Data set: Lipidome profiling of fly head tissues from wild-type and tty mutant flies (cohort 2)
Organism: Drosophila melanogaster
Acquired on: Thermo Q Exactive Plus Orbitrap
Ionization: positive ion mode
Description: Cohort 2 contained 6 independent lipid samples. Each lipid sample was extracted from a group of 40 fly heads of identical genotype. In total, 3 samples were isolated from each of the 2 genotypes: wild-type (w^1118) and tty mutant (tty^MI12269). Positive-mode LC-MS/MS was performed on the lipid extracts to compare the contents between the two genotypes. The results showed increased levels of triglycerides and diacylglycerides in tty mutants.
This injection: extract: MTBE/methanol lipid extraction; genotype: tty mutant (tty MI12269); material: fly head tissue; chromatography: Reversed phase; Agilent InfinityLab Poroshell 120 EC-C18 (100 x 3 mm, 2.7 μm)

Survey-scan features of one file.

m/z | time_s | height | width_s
338.967 | 379 | 1.3e6 | 46
393.285 | 395 | 1.9e8 | 13
463.363 | 395 | 7.7e7 | 17
477.379 | 395 | 6.9e7 | 17
376.259 | 395 | 4.4e7 | 13
398.240 | 395 | 2.1e7 | 16
768.537 | 395 | 1.7e7 | 9
773.492 | 395 | 9.7e6 | 9
751.510 | 395 | 3.2e6 | 9
421.316 | 395 | 2.5e6 | 15
838.615 | 395 | 1.4e6 | 9
491.395 | 395 | 1.1e6 | 15
480.243 | 395 | 9.5e5 | 13
414.214 | 395 | 1.7e6 | 15
449.348 | 397 | 3.0e6 | 17
852.630 | 397 | 1.1e6 | 9
468.190 | 407 | 1.2e6 | 27
360.957 | 408 | 9.7e5 | 71
451.164 | 410 | 3.6e6 | 27
337.104 | 441 | 3.2e6 | 55
332.149 | 441 | 9.6e5 | 52
458.181 | 444 | 1.2e6 | 12
463.136 | 444 | 9.7e5 | 12
304.300 | 448 | 1.4e6 | 13
590.206 | 452 | 1.6e6 | 25
487.162 | 454 | 9.1e5 | 12
432.250 | 460 | 1.1e6 | 12
409.174 | 461 | 8.4e6 | 12
387.193 | 461 | 7.4e6 | 11
425.148 | 461 | 2.0e6 | 11
404.219 | 461 | 1.5e6 | 11
474.297 | 461 | 4.8e6 | 12
488.313 | 461 | 3.0e6 | 12
741.478 | 466 | 1.1e6 | 15
719.465 | 468 | 1.3e6 | 14
616.176 | 468 | 9.8e5 | 13
697.452 | 469 | 1.3e6 | 13
675.439 | 471 | 1.3e6 | 14
653.426 | 472 | 1.2e6 | 14
631.413 | 472 | 1.0e6 | 15
316.320 | 478 | 1.3e6 | 35
307.094 | 478 | 1.0e6 | 27
313.321 | 479 | 5.4e6 | 12
300.309 | 479 | 1.2e6 | 13
324.250 | 479 | 9.9e5 | 12
450.872 | 483 | 1.2e6 | 23
452.870 | 484 | 2.2e6 | 22
430.888 | 485 | 1.4e6 | 23
366.139 | 487 | 2.5e6 | 19
595.287 | 487 | 1.6e6 | 17
577.276 | 487 | 1.4e6 | 17
332.331 | 487 | 1.2e6 | 13
365.135 | 489 | 1.1e7 | 19
343.153 | 489 | 6.6e6 | 20
430.258 | 489 | 5.1e6 | 19
444.274 | 489 | 1.7e6 | 19
360.180 | 490 | 3.9e6 | 20
520.266 | 491 | 1.7e7 | 18
431.262 | 491 | 1.4e6 | 19
542.248 | 493 | 2.8e6 | 18
521.270 | 494 | 4.6e6 | 18
571.287 | 494 | 1.3e6 | 16
496.266 | 494 | 2.7e6 | 16
553.276 | 494 | 1.3e6 | 16
611.192 | 495 | 9.2e5 | 12
664.462 | 496 | 1.1e6 | 12
830.546 | 496 | 9.7e5 | 13
786.519 | 498 | 1.2e6 | 14
620.436 | 500 | 1.6e6 | 12
742.493 | 500 | 1.2e6 | 12
483.271 | 500 | 9.5e5 | 14
533.205 | 503 | 3.3e6 | 12
549.179 | 503 | 1.4e6 | 11
511.224 | 504 | 2.8e6 | 11
576.410 | 504 | 1.7e6 | 10
313.234 | 504 | 1.5e6 | 19
698.467 | 504 | 9.2e5 | 13
598.328 | 504 | 9.1e5 | 11
308.279 | 504 | 1.2e6 | 20
486.355 | 505 | 1.2e6 | 16
405.185 | 506 | 1.4e6 | 16
532.383 | 507 | 1.5e6 | 13
399.250 | 507 | 3.4e6 | 14
398.326 | 507 | 2.5e6 | 14
361.221 | 508 | 6.3e7 | 15
383.203 | 508 | 6.0e7 | 16
378.248 | 508 | 3.9e7 | 15
448.326 | 508 | 2.4e7 | 16
743.417 | 508 | 1.1e7 | 11
462.342 | 508 | 9.1e6 | 16
597.302 | 508 | 6.4e6 | 15
579.292 | 508 | 5.4e6 | 17
399.177 | 508 | 3.6e6 | 16
614.329 | 508 | 1.3e6 | 16
406.279 | 509 | 2.6e6 | 15
465.206 | 509 | 2.1e6 | 16
619.284 | 510 | 2.5e6 | 16
463.345 | 510 | 2.5e6 | 16
366.263 | 510 | 1.1e6 | 17
522.282 | 512 | 3.7e7 | 16
544.264 | 512 | 5.5e6 | 16
434.310 | 512 | 1.9e6 | 16
488.357 | 512 | 1.3e6 | 12
409.234 | 512 | 9.3e5 | 30
301.140 | 513 | 3.0e6 | 19
774.556 | 513 | 1.0e6 | 10
468.308 | 515 | 1.4e7 | 13
509.287 | 517 | 1.8e6 | 15
730.530 | 517 | 1.7e6 | 12
490.290 | 517 | 5.1e6 | 15
426.261 | 520 | 1.2e7 | 11
686.503 | 520 | 2.0e6 | 13
526.394 | 520 | 9.6e5 | 12
448.243 | 521 | 1.3e6 | 11
518.323 | 522 | 1.4e7 | 13
540.305 | 524 | 6.6e6 | 16
555.292 | 524 | 1.4e6 | 14
573.302 | 524 | 1.3e6 | 14
482.368 | 524 | 1.1e6 | 12
311.257 | 524 | 9.3e5 | 18
424.341 | 526 | 5.7e6 | 13
642.477 | 526 | 2.7e6 | 12
498.281 | 526 | 2.1e6 | 17
655.315 | 526 | 1.6e6 | 15
476.276 | 527 | 7.3e7 | 12
498.258 | 527 | 8.5e6 | 11
438.342 | 527 | 1.3e6 | 12
443.297 | 527 | 1.1e6 | 10
494.323 | 528 | 9.7e7 | 13
485.287 | 530 | 9.2e5 | 14
621.300 | 531 | 1.1e6 | 13
599.455 | 531 | 9.4e5 | 13
317.208 | 532 | 9.1e5 | 12
394.316 | 533 | 1.0e6 | 12
516.305 | 533 | 5.2e7 | 15
581.308 | 533 | 3.2e6 | 14
599.318 | 533 | 3.0e6 | 15
532.279 | 533 | 2.8e6 | 14
598.451 | 533 | 2.7e6 | 13
435.250 | 533 | 2.0e6 | 30
399.271 | 533 | 1.4e6 | 11
927.546 | 533 | 1.3e6 | 7
454.282 | 534 | 3.3e6 | 12
474.259 | 535 | 1.2e7 | 12
903.545 | 535 | 1.6e6 | 8
452.276 | 535 | 1.0e8 | 12
554.425 | 535 | 2.4e6 | 14
496.240 | 536 | 9.4e5 | 13
526.303 | 537 | 1.0e6 | 16
403.232 | 538 | 4.0e6 | 11
524.297 | 539 | 2.2e7 | 17
425.214 | 539 | 2.5e6 | 11
400.341 | 539 | 6.5e6 | 11
482.323 | 539 | 5.5e6 | 10
546.279 | 539 | 3.2e6 | 17
355.245 | 539 | 1.6e6 | 11
504.306 | 540 | 3.3e6 | 10
401.345 | 541 | 1.6e6 | 11
490.337 | 541 | 1.2e6 | 11
575.404 | 541 | 1.1e6 | 29
323.219 | 543 | 4.2e6 | 13
929.561 | 543 | 1.4e6 | 6
574.401 | 543 | 3.0e6 | 27
509.278 | 543 | 2.3e6 | 30
337.273 | 543 | 1.9e6 | 18
440.276 | 545 | 1.4e6 | 9
304.248 | 545 | 1.1e7 | 14
510.399 | 545 | 2.1e6 | 12
310.206 | 545 | 1.1e6 | 15
520.339 | 547 | 1.8e8 | 14
301.237 | 547 | 2.1e6 | 15
1061.652 | 547 | 2.1e6 | 12
309.203 | 548 | 6.7e6 | 15
558.294 | 548 | 5.3e6 | 16
305.251 | 548 | 2.2e6 | 14
624.323 | 548 | 1.9e6 | 12
542.321 | 549 | 9.2e7 | 16
523.347 | 549 | 1.1e6 | 13
504.323 | 549 | 1.1e7 | 27
487.296 | 549 | 2.5e6 | 24
588.416 | 549 | 1.9e6 | 26
559.298 | 549 | 1.7e6 | 15
466.373 | 551 | 1.6e6 | 12
478.292 | 553 | 3.3e8 | 12
1019.605 | 553 | 5.0e6 | 8
311.218 | 553 | 1.8e6 | 19
997.624 | 553 | 1.7e6 | 7
955.576 | 553 | 1.3e7 | 8
508.339 | 553 | 2.9e6 | 11
530.320 | 553 | 1.5e6 | 12
460.281 | 553 | 1.3e6 | 11
500.274 | 554 | 3.7e7 | 13
977.559 | 554 | 2.3e6 | 10
522.256 | 554 | 2.1e6 | 18
426.357 | 555 | 1.3e7 | 13
481.299 | 555 | 1.6e6 | 12
312.362 | 555 | 1.1e6 | 11
576.260 | 555 | 1.1e6 | 12
306.263 | 555 | 1.0e6 | 11
516.248 | 557 | 1.4e6 | 12
437.265 | 557 | 1.5e6 | 32
466.292 | 560 | 2.8e6 | 12
422.347 | 561 | 1.1e6 | 12
995.605 | 564 | 1.5e6 | 7
496.339 | 564 | 1.2e8 | 13
518.321 | 565 | 6.8e7 | 14
534.295 | 565 | 3.6e6 | 14
600.323 | 565 | 1.4e6 | 10
931.577 | 569 | 1.4e6 | 6
454.292 | 571 | 1.3e8 | 12
476.274 | 571 | 1.5e7 | 12
526.313 | 571 | 3.9e6 | 17
907.577 | 571 | 2.5e6 | 10
971.605 | 571 | 1.2e6 | 6
436.281 | 572 | 1.3e6 | 11
456.298 | 574 | 4.3e6 | 12
498.256 | 574 | 1.1e6 | 13
339.289 | 576 | 1.4e6 | 22
527.316 | 576 | 1.2e6 | 17
482.404 | 576 | 1.1e6 | 12
551.380 | 576 | 2.9e6 | 15
530.402 | 576 | 1.5e6 | 12
325.234 | 578 | 1.2e7 | 14
303.252 | 578 | 5.5e6 | 11
529.398 | 578 | 5.2e6 | 14
560.310 | 578 | 3.6e6 | 15
320.279 | 578 | 2.0e6 | 12
341.208 | 578 | 1.3e6 | 15
522.355 | 579 | 1.1e8 | 14
626.339 | 580 | 1.2e6 | 12
450.276 | 580 | 9.7e5 | 13
374.302 | 582 | 1.0e6 | 14
544.337 | 583 | 6.1e7 | 16
510.355 | 583 | 2.7e6 | 17
561.314 | 583 | 1.1e6 | 16
933.592 | 583 | 2.4e6 | 6
532.336 | 583 | 1.7e6 | 16
1023.637 | 584 | 2.3e6 | 7
315.174 | 584 | 1.8e6 | 13
353.268 | 586 | 1.4e6 | 11
337.156 | 586 | 1.3e6 | 12
480.308 | 586 | 2.2e8 | 13
502.290 | 586 | 2.7e7 | 13
959.608 | 586 | 6.5e6 | 11
375.250 | 586 | 5.5e6 | 13
370.295 | 586 | 2.2e6 | 12
981.590 | 586 | 1.5e6 | 11
518.264 | 586 | 1.1e6 | 12
468.308 | 589 | 2.0e6 | 21
524.272 | 589 | 2.0e6 | 18
376.253 | 589 | 1.3e6 | 12
482.359 | 592 | 9.3e5 | 11
311.258 | 592 | 3.0e6 | 11
428.373 | 592 | 2.0e6 | 10
347.298 | 592 | 1.8e6 | 11
351.250 | 593 | 3.2e7 | 12
367.224 | 593 | 3.4e6 | 11
329.268 | 594 | 9.9e6 | 11
346.295 | 594 | 8.0e6 | 12
440.313 | 597 | 7.1e6 | 13
393.333 | 597 | 4.7e6 | 11
353.341 | 597 | 1.4e6 | 12
371.351 | 598 | 1.1e6 | 11
462.295 | 599 | 1.2e6 | 12
339.250 | 604 | 1.7e6 | 16
654.331 | 609 | 1.9e7 | 11
659.286 | 609 | 1.6e7 | 11
675.260 | 609 | 3.3e6 | 11
682.362 | 609 | 2.4e6 | 12
637.304 | 611 | 1.3e7 | 11
724.409 | 611 | 9.1e6 | 12
655.334 | 611 | 7.1e6 | 11
738.425 | 611 | 6.2e6 | 12
1013.563 | 611 | 1.0e6 | 10
372.310 | 613 | 1.2e7 | 11
355.284 | 613 | 5.5e6 | 11
337.273 | 613 | 1.4e6 | 12
377.266 | 615 | 2.6e7 | 13
393.239 | 615 | 2.7e6 | 14
425.302 | 616 | 3.3e6 | 29
524.371 | 619 | 2.0e7 | 13
503.456 | 623 | 9.9e5 | 18
482.324 | 625 | 8.0e7 | 12
546.352 | 625 | 1.1e7 | 12
963.640 | 625 | 1.2e6 | 8
504.305 | 626 | 1.1e7 | 13
526.287 | 630 | 1.5e6 | 17
323.195 | 631 | 6.4e6 | 12
301.213 | 633 | 1.1e7 | 12
405.198 | 633 | 9.1e5 | 13
353.266 | 634 | 1.9e7 | 11
331.284 | 634 | 5.3e6 | 11
317.187 | 634 | 3.0e6 | 13
348.310 | 634 | 2.8e6 | 11
313.273 | 634 | 1.9e6 | 12
369.240 | 635 | 1.2e6 | 12
395.330 | 636 | 1.4e6 | 11
508.339 | 636 | 1.1e6 | 12
381.198 | 645 | 9.4e5 | 9
386.325 | 645 | 1.4e6 | 12
374.326 | 646 | 8.5e6 | 11
357.299 | 646 | 7.3e6 | 11
379.281 | 647 | 3.2e7 | 12
375.329 | 647 | 2.0e6 | 12
339.289 | 648 | 2.5e6 | 11
456.404 | 648 | 1.1e6 | 15
395.255 | 649 | 2.7e6 | 13
510.391 | 649 | 2.7e6 | 13
532.373 | 649 | 2.7e6 | 8
935.681 | 651 | 4.2e6 | 9
468.345 | 651 | 1.9e8 | 13
490.326 | 651 | 3.4e7 | 15
506.300 | 651 | 1.8e6 | 10
957.663 | 651 | 1.7e6 | 9
450.334 | 652 | 1.0e6 | 12
367.281 | 658 | 1.0e6 | 14
395.276 | 658 | 1.3e6 | 12
512.308 | 660 | 3.4e6 | 19
401.197 | 662 | 1.1e6 | 13
325.211 | 664 | 2.4e7 | 11
605.451 | 664 | 5.8e6 | 10
303.229 | 664 | 5.6e6 | 16
627.433 | 664 | 2.2e6 | 10
407.214 | 664 | 2.0e6 | 15
341.185 | 664 | 1.1e6 | 11
408.308 | 669 | 1.0e6 | 10
319.203 | 671 | 1.2e6 | 19
510.355 | 676 | 1.3e6 | 13
923.322 | 678 | 3.0e6 | 11
986.487 | 678 | 2.3e6 | 12
972.472 | 679 | 5.2e6 | 11
411.299 | 681 | 2.2e6 | 12
930.424 | 681 | 1.6e6 | 15
907.349 | 683 | 1.5e7 | 13
902.394 | 683 | 8.3e6 | 12
885.367 | 683 | 6.8e6 | 13
907.850 | 683 | 2.1e6 | 7
904.871 | 683 | 1.5e6 | 7
383.213 | 683 | 1.1e6 | 10
301.211 | 685 | 3.1e6 | 11
359.315 | 686 | 1.1e6 | 13
376.342 | 686 | 9.6e5 | 12
381.297 | 686 | 4.0e6 | 13
432.331 | 688 | 1.5e6 | 13
382.300 | 688 | 9.4e5 | 13
437.287 | 690 | 1.1e6 | 15
327.227 | 695 | 1.7e7 | 10
409.230 | 695 | 2.4e6 | 11
484.436 | 695 | 1.5e6 | 13
609.482 | 695 | 1.0e6 | 9
316.232 | 698 | 1.5e6 | 9
310.274 | 700 | 8.3e6 | 10
315.229 | 700 | 7.6e6 | 9
802.462 | 700 | 1.6e6 | 17
496.376 | 700 | 1.3e7 | 12
780.480 | 700 | 4.4e6 | 16
518.358 | 700 | 4.1e6 | 12
358.307 | 700 | 1.1e6 | 11
413.266 | 703 | 2.7e6 | 11
391.284 | 705 | 4.5e6 | 12
478.389 | 705 | 3.3e6 | 11
492.404 | 705 | 1.2e6 | 12
371.315 | 709 | 6.4e6 | 12
393.297 | 709 | 4.9e6 | 12
458.420 | 709 | 3.9e6 | 13
388.342 | 709 | 1.6e6 | 12
472.436 | 709 | 1.5e6 | 12
782.496 | 719 | 1.2e7 | 16
804.477 | 719 | 4.7e6 | 16
826.459 | 719 | 1.5e6 | 16
367.318 | 720 | 5.4e6 | 10
345.336 | 720 | 9.8e5 | 11
376.297 | 728 | 2.5e6 | 11
425.446 | 728 | 1.3e6 | 9
338.341 | 730 | 5.8e7 | 11
383.399 | 730 | 3.8e6 | 13
697.657 | 730 | 2.8e6 | 9
758.495 | 730 | 1.5e6 | 18
312.289 | 730 | 8.4e6 | 11
317.245 | 730 | 8.3e6 | 11
360.323 | 731 | 5.2e7 | 12
876.558 | 731 | 2.7e6 | 12
675.675 | 731 | 1.3e6 | 9
881.513 | 731 | 1.9e6 | 12
599.502 | 731 | 1.1e6 | 15
318.248 | 732 | 1.7e6 | 11
877.562 | 733 | 1.3e6 | 13
442.326 | 733 | 1.0e6 | 11
882.517 | 733 | 9.9e5 | 12
329.242 | 734 | 3.2e6 | 11
460.362 | 736 | 1.5e6 | 11
465.318 | 736 | 1.3e6 | 10
784.511 | 737 | 1.3e7 | 15
806.493 | 737 | 5.1e6 | 15
828.475 | 737 | 1.4e6 | 15
512.467 | 739 | 1.3e6 | 14
852.558 | 742 | 1.5e6 | 12
419.315 | 743 | 4.3e6 | 24
441.297 | 743 | 2.6e6 | 23
857.514 | 743 | 1.1e6 | 12
